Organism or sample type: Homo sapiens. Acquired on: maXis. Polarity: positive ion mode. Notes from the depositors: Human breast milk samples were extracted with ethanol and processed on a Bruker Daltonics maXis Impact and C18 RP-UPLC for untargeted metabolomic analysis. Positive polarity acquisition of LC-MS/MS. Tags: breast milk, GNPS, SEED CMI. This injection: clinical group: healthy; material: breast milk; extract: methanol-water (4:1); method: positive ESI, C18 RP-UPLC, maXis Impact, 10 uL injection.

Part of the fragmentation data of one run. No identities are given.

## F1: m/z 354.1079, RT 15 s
m/z                 Relative intensity
---------------------------------------
97.034              142
167.018             155
169.035             131
173.028             247
183.047             193
184.052             155
185.032             286
187.046             302
203.042             277
227.043             132
245.049             1000
246.054             182
247.050             145
259.065             134
263.062             373
265.060             226
305.078             157
347.083             145

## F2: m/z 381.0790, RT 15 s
m/z                 Relative intensity
---------------------------------------
138.055             42
179.021             29
204.085             32
245.050             38
381.078             1000

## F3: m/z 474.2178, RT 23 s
m/z                 Relative intensity
---------------------------------------
86.097              321
97.029              24
116.041             21
127.036             40
132.076             48
132.102             1000
133.106             79
145.049             109
163.060             40
206.000             27
221.015             45
272.067             48
280.093             32

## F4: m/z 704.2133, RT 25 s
m/z                 Relative intensity
---------------------------------------
145.050             41
163.060             119
272.065             28
325.112             43
353.091             42
362.096             271
363.099             24
365.105             1000
366.108             67

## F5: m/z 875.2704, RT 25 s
m/z                 Relative intensity
---------------------------------------
353.090             57
362.096             1000
363.097             101
364.091             22
533.152             95
533.657             32

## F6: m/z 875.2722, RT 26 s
m/z                 Relative intensity
---------------------------------------
353.092             39
362.096             1000
363.098             69
364.094             25
533.153             100
533.656             58

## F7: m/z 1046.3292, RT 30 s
m/z                 Relative intensity
---------------------------------------
163.059             67
325.112             67
343.126             35
362.097             1000
363.099             89
364.098             32
365.104             133
533.155             405
533.656             189
534.159             68
534.658             41
704.706             21

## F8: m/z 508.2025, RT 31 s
m/z                 Relative intensity
---------------------------------------
103.055             27
120.081             1000
121.085             50
131.049             47
145.047             42
149.059             55
163.062             24
166.086             533
167.088             76
365.108             123

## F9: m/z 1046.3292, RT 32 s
m/z                 Relative intensity
---------------------------------------
163.059             30
325.114             36
343.121             53
362.096             1000
363.097             60
364.093             30
365.105             147
533.154             375
533.654             155
534.151             48

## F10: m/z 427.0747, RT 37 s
m/z                 Relative intensity
---------------------------------------
97.031              69
140.986             123
160.002             67
161.011             89
168.066             67
170.994             125
185.008             61
189.005             198
195.008             81
201.006             188
203.028             84
219.025             129
237.028             171
261.027             675
262.030             107
279.037             1000
280.041             149
321.044             103

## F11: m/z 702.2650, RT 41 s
m/z                 Relative intensity
---------------------------------------
127.040             42
145.049             101
163.060             283
164.062             45
191.040             24
263.058             36
272.066             62
281.071             66
321.049             27
325.114             142
343.126             45
353.091             158
362.097             1000
363.096             89
365.104             190

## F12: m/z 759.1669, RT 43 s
m/z                 Relative intensity
---------------------------------------
189.011             95
261.026             289
273.025             78
279.042             466
321.051             647
365.101             144
371.078             78
393.064             107
417.044             475
418.043             146
435.061             501
436.061             126
437.049             277
441.081             78
483.102             1000
484.105             112
584.544             90
603.150             436

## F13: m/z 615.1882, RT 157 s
m/z                 Relative intensity
---------------------------------------
252.945             32
294.949             33
301.070             181
313.980             31
337.106             1000
338.108             187
345.990             38
375.899             41
458.047             31
483.570             46
487.575             31
491.009             32
501.985             31
504.487             38
507.563             43
512.837             49
521.111             41
523.038             34

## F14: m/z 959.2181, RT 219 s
m/z                 Relative intensity
---------------------------------------
183.148             182
189.120             38
211.143             295
212.147             61
252.130             28
270.148             29
286.175             1000
287.179             231
385.239             46
401.235             44
673.327             34
858.394             66
858.667             27
858.902             41
860.907             32
887.699             30
898.479             27
912.665             25

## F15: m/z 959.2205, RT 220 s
m/z                 Relative intensity
---------------------------------------
183.151             285
184.143             53
197.128             79
211.147             326
212.148             100
286.175             1000
287.181             254
364.139             57
385.239             96
401.229             67
575.358             52
716.909             51
734.581             67
765.356             54
820.454             59
826.718             53
830.384             51
830.884             60

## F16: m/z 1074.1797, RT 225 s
m/z                 Relative intensity
---------------------------------------
183.149             272
197.135             36
211.142             138
211.169             45
244.096             42
286.175             1000
287.177             159
385.240             154
775.000             53
775.985             36
846.040             38
880.463             36
940.069             78
940.170             36
940.419             42
978.799             42
979.126             38
979.782             39

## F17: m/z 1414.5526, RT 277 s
m/z                 Relative intensity
---------------------------------------
183.149             724
185.165             389
204.086             262
211.143             777
213.162             877
226.118             239
310.215             1000
354.177             615
395.309             343
423.302             590
453.246             385
552.314             396
862.482             286
1143.644            245
1361.021            281
1361.518            259
1361.765            254
1414.562            770

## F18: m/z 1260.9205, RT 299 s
m/z                 Relative intensity
---------------------------------------
115.089             105
169.098             121
183.150             221
198.124             106
211.144             333
217.134             119
226.119             1000
245.127             146
268.167             217
324.224             126
410.240             243
436.251             221
473.237             154
511.286             113
566.325             120
624.369             124
776.461             138
1143.626            179

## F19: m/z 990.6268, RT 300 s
m/z                 Relative intensity
---------------------------------------
110.071             152
115.088             172
169.135             191
183.150             487
198.124             231
211.144             467
226.119             1000
226.158             187
282.180             190
323.170             293
327.166             152
339.202             170
354.176             252
410.247             155
436.255             317
453.243             192
511.285             182
624.378             151

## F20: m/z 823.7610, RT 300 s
m/z                 Relative intensity
---------------------------------------
120.080             268
136.074             168
183.149             520
198.129             220
211.145             529
217.132             263
226.118             1000
233.130             250
318.142             192
323.174             297
340.167             261
354.175             210
387.198             301
436.254             206
500.286             177
629.330             189
688.366             165
716.358             148

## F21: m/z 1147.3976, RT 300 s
m/z                 Relative intensity
---------------------------------------
169.135             180
183.149             516
198.123             346
211.146             425
226.117             1000
226.154             221
268.166             313
282.180             215
323.175             282
324.228             269
354.178             235
436.254             499
465.213             207
473.242             291
511.286             250
624.372             222
862.478             186
1059.624            209

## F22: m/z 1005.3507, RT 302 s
m/z                 Relative intensity
---------------------------------------
110.073             267
169.135             151
183.151             360
184.152             153
198.122             329
211.144             413
226.119             1000
226.154             163
227.118             169
268.170             271
323.170             208
324.225             165
340.160             206
410.236             200
436.256             205
453.241             220
598.296             157
716.357             157

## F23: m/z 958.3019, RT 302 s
m/z                 Relative intensity
---------------------------------------
136.075             283
183.148             477
197.129             167
198.123             225
211.144             602
226.118             1000
245.130             149
318.144             244
323.171             177
340.179             156
354.177             185
410.242             159
436.254             333
453.239             208
473.234             181
511.286             175
578.301             201
716.358             203

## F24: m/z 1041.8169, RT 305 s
m/z                 Relative intensity
---------------------------------------
115.088             134
136.076             140
183.149             256
197.126             181
198.122             321
211.144             402
226.120             1000
226.151             161
245.129             231
282.183             190
323.171             301
340.162             194
354.177             137
367.234             165
436.255             333
465.212             179
663.415             139
889.551             165

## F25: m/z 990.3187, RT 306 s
m/z                 Relative intensity
---------------------------------------
110.073             189
169.132             168
183.149             703
198.124             288
211.144             548
226.119             1000
226.152             213
227.123             148
228.135             143
323.170             207
327.165             211
354.174             163
436.250             198
507.225             177
511.286             184
624.368             215
640.380             254
697.368             140

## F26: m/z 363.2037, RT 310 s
m/z                 Relative intensity
---------------------------------------
131.003             25
138.062             47
149.010             29
183.069             70
191.914             29
197.098             32
201.086             56
219.088             219
219.146             27
221.092             27
237.100             1000
238.106             36
255.108             105
256.114             26
257.034             28
279.127             26
307.981             25
325.101             27

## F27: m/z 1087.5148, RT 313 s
m/z                 Relative intensity
---------------------------------------
169.132             253
183.148             594
211.144             455
226.119             1000
228.133             233
268.128             474
286.139             383
323.170             421
327.163             253
354.174             388
381.212             310
399.222             416
436.259             276
470.242             221
511.286             329
598.300             291
624.374             391
697.365             239

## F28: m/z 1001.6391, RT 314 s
m/z                 Relative intensity
---------------------------------------
101.069             151
129.105             140
183.150             350
198.129             153
211.140             564
226.118             1000
227.116             150
245.127             164
268.127             402
286.133             158
327.169             160
354.176             166
399.226             148
436.253             141
507.225             155
511.295             155
527.318             151
578.299             158

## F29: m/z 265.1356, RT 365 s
m/z                 Relative intensity
---------------------------------------
119.004             24
141.025             34
148.002             21
164.075             23
165.007             47
191.068             26
193.082             24
197.107             24
211.100             311
212.107             53
227.060             28
229.111             267
230.111             81
231.090             29
233.067             23
247.090             27
247.122             1000
248.126             127

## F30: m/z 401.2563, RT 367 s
m/z                 Relative intensity
---------------------------------------
211.101             121
229.110             173
230.111             27
247.121             564
247.299             25
248.125             45
249.127             20
249.153             73
265.132             1000
266.134             77
283.143             133

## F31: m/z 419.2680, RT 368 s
m/z                 Relative intensity
---------------------------------------
211.101             128
229.112             138
247.122             536
248.125             44
265.132             1000
266.136             77
283.142             125
419.268             49

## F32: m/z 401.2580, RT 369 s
m/z                 Relative intensity
---------------------------------------
211.102             179
229.110             138
247.082             21
247.122             391
248.120             44
249.154             44
250.159             38
260.029             23
265.131             1000
266.138             85
283.143             112
377.085             21

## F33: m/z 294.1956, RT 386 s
m/z                 Relative intensity
---------------------------------------
98.975              67
109.103             71
112.027             78
131.001             376
137.066             70
149.013             260
167.022             390
219.173             147
223.049             251
239.131             187
243.122             67
257.142             365
257.214             191
258.145             114
275.078             74
275.154             1000
276.155             76
277.165             135

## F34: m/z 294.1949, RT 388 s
m/z                 Relative intensity
---------------------------------------
98.974              102
109.100             67
112.030             94
120.979             79
122.021             70
127.071             72
130.999             282
149.015             146
167.024             355
191.019             67
201.192             65
223.050             235
239.132             314
257.146             132
265.126             75
275.153             1000
275.206             71
276.159             228

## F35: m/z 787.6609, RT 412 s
m/z                 Relative intensity
---------------------------------------
109.102             74
110.117             55
149.018             42
184.074             1000
185.079             110
325.162             50
337.274             40
338.100             50
350.268             42
388.959             38
442.846             39
466.142             39
591.698             37
601.529             39
603.534             338
604.540             116
605.540             55
686.991             39

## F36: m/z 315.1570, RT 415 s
m/z                 Relative intensity
---------------------------------------
98.975              37
149.058             47
174.994             35
179.058             49
219.175             65
239.134             155
253.091             57
257.143             257
269.078             42
271.097             91
273.116             50
275.153             1000
276.153             82
289.156             39
291.129             37
293.164             429
294.170             77
311.179             58

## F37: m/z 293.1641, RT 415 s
m/z                 Relative intensity
---------------------------------------
95.055              22
167.063             23
167.094             21
197.062             27
239.135             200
240.131             36
257.142             344
275.152             1000
276.158             52
277.154             49
293.165             298

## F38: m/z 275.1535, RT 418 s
m/z                 Relative intensity
---------------------------------------
118.089             12
127.007             11
141.112             11
145.076             11
153.981             12
159.032             16
182.024             12
189.084             12
203.108             13
207.063             14
219.175             12
235.140             17
239.132             248
240.138             26
241.166             16
257.142             234
258.147             33
275.152             1000

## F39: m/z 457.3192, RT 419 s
m/z                 Relative intensity
---------------------------------------
239.132             124
240.136             26
257.143             217
258.144             23
275.152             1000
276.157             88
277.188             64
293.163             358
294.166             51
311.173             43

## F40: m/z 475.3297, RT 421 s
m/z                 Relative intensity
---------------------------------------
123.114             27
147.063             20
239.131             128
240.133             37
257.143             287
275.153             1000
276.157             154
277.162             42
293.164             635
294.166             69
295.163             26
309.138             28
311.177             79
318.983             20

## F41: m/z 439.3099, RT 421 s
m/z                 Relative intensity
---------------------------------------
167.047             28
233.106             22
239.130             104
241.138             31
255.109             28
257.060             25
257.143             212
257.201             22
258.145             31
275.151             1000
276.156             143
277.161             26
293.164             362
293.205             30
294.166             65
295.172             23
311.173             79
437.199             29

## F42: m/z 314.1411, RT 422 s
m/z                 Relative intensity
---------------------------------------
102.952             56
138.140             53
147.114             63
149.007             47
149.060             156
239.138             62
255.106             114
257.143             424
265.020             55
271.096             71
275.152             1000
277.195             61
278.191             64
292.126             51
293.165             341
294.165             68
309.130             79
311.175             63

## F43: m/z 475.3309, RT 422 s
m/z                 Relative intensity
---------------------------------------
239.130             93
257.142             208
275.153             1000
276.154             145
277.155             25
293.164             331
294.167             65
295.176             27
311.170             64
341.205             22
457.316             42

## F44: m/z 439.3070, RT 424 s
m/z                 Relative intensity
---------------------------------------
96.091              28
127.004             26
217.073             29
239.134             157
240.141             82
257.143             284
258.146             112
266.061             27
267.062             30
275.153             1000
276.158             94
277.156             30
279.986             31
291.115             30
293.162             480
294.165             111
319.207             26
355.134             26

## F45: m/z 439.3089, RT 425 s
m/z                 Relative intensity
---------------------------------------
84.962              58
152.923             68
168.865             61
183.023             55
192.953             57
239.130             75
257.145             257
258.147             70
269.035             64
275.154             1000
276.159             177
278.163             125
291.885             55
293.165             680
294.163             158
310.333             63
311.178             97
331.176             55

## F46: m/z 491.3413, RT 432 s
m/z                 Relative intensity
---------------------------------------
131.000             31
191.042             39
220.993             38
265.150             128
266.146             33
279.043             40
281.122             34
283.160             401
284.163             46
285.172             37
301.166             1000
302.173             121
303.191             31
333.160             33
342.688             47
381.019             31
420.012             39
437.115             32

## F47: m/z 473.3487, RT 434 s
m/z                 Relative intensity
---------------------------------------
95.085              99
112.028             325
131.003             127
149.011             203
167.021             396
217.128             394
223.049             488
267.162             183
285.176             164
285.239             165
303.183             1000
304.190             107
321.194             102
322.225             485
322.725             87
359.209             464
360.214             97
377.221             375

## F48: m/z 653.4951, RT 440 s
m/z                 Relative intensity
---------------------------------------
194.110             48
253.034             36
280.263             39
283.152             41
303.189             51
315.163             48
319.106             41
323.242             33
325.236             1000
326.240             134
350.254             37
351.174             36
351.250             543
352.259             93
385.809             37
419.059             56
537.213             39
637.072             34

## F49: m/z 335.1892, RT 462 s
m/z                 Relative intensity
---------------------------------------
95.084              133
128.990             245
140.985             141
142.979             142
143.002             140
161.013             131
165.003             133
167.016             113
170.999             107
179.060             123
187.005             133
227.057             118
315.239             104
317.179             953
318.182             174
331.143             145
333.156             116
335.188             1000

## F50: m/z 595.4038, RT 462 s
m/z                 Relative intensity
---------------------------------------
135.119             20
317.180             743
318.184             146
319.183             32
335.189             1000
336.194             216
337.168             30
353.204             26

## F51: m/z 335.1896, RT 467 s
m/z                 Relative intensity
---------------------------------------
86.956              75
105.000             102
149.011             79
157.016             71
165.005             78
166.999             91
168.983             91
169.016             70
171.952             66
187.001             104
203.023             125
207.068             125
239.133             70
245.103             74
307.161             67
317.179             839
318.187             92
335.190             1000

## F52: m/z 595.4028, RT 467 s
m/z                 Relative intensity
---------------------------------------
114.969             31
205.003             31
211.995             39
247.053             31
302.208             35
315.055             25
317.179             629
318.181             130
318.998             36
335.190             1000
336.194             234
337.205             33
338.205             38
340.314             30
353.208             64
354.203             28
358.205             33
412.130             33

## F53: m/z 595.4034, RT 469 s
m/z                 Relative intensity
---------------------------------------
109.099             36
209.250             32
239.235             31
244.979             43
251.093             38
264.159             32
313.272             40
317.177             643
318.189             121
335.190             1000
336.194             159
337.218             36
339.286             74
353.217             31
355.205             50
377.261             32
426.813             31
578.551             34

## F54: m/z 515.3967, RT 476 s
m/z                 Relative intensity
---------------------------------------
112.027             94
131.001             249
149.012             100
167.025             230
223.049             771
224.053             81
231.144             564
240.147             94
295.194             289
313.208             287
331.214             1000
349.238             142
350.257             733
350.767             200
369.236             116
387.243             583
388.244             108
405.249             200

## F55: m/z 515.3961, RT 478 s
m/z                 Relative intensity
---------------------------------------
112.029             357
149.013             239
167.023             313
223.049             482
231.142             678
295.201             392
313.204             351
313.275             182
314.279             85
331.217             944
332.217             85
349.227             94
350.257             1000
350.757             395
351.253             138
387.243             567
405.254             270
406.259             82

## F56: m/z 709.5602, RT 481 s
m/z                 Relative intensity
---------------------------------------
184.071             73
353.267             1000
354.270             142
376.274             21
379.282             819
380.286             187
381.285             29

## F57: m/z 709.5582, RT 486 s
m/z                 Relative intensity
---------------------------------------
184.072             43
353.266             410
354.269             84
379.282             1000
380.284             214
381.288             35

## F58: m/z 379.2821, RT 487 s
m/z                 Relative intensity
---------------------------------------
131.002             56
167.020             95
172.992             65
174.990             67
178.031             51
182.984             62
187.005             52
200.040             60
232.085             52
233.083             56
295.085             52
321.216             71
336.173             108
338.205             67
352.172             56
357.230             143
361.219             63
379.283             1000

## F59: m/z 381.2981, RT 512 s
m/z                 Relative intensity
---------------------------------------
131.001             430
140.985             239
153.021             265
156.980             185
167.036             282
170.996             743
171.035             291
172.990             384
174.990             653
176.988             257
181.053             240
185.012             825
187.005             254
189.005             1000
191.005             181
195.069             223
199.027             424
203.024             368

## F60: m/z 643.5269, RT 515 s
m/z                 Relative intensity
---------------------------------------
98.989              31
139.057             31
184.074             77
228.164             39
247.245             26
281.239             25
303.830             28
311.824             26
312.274             38
339.287             53
361.270             66
365.099             30
393.022             24
403.180             37
419.077             27
641.427             193
641.948             92
643.526             1000
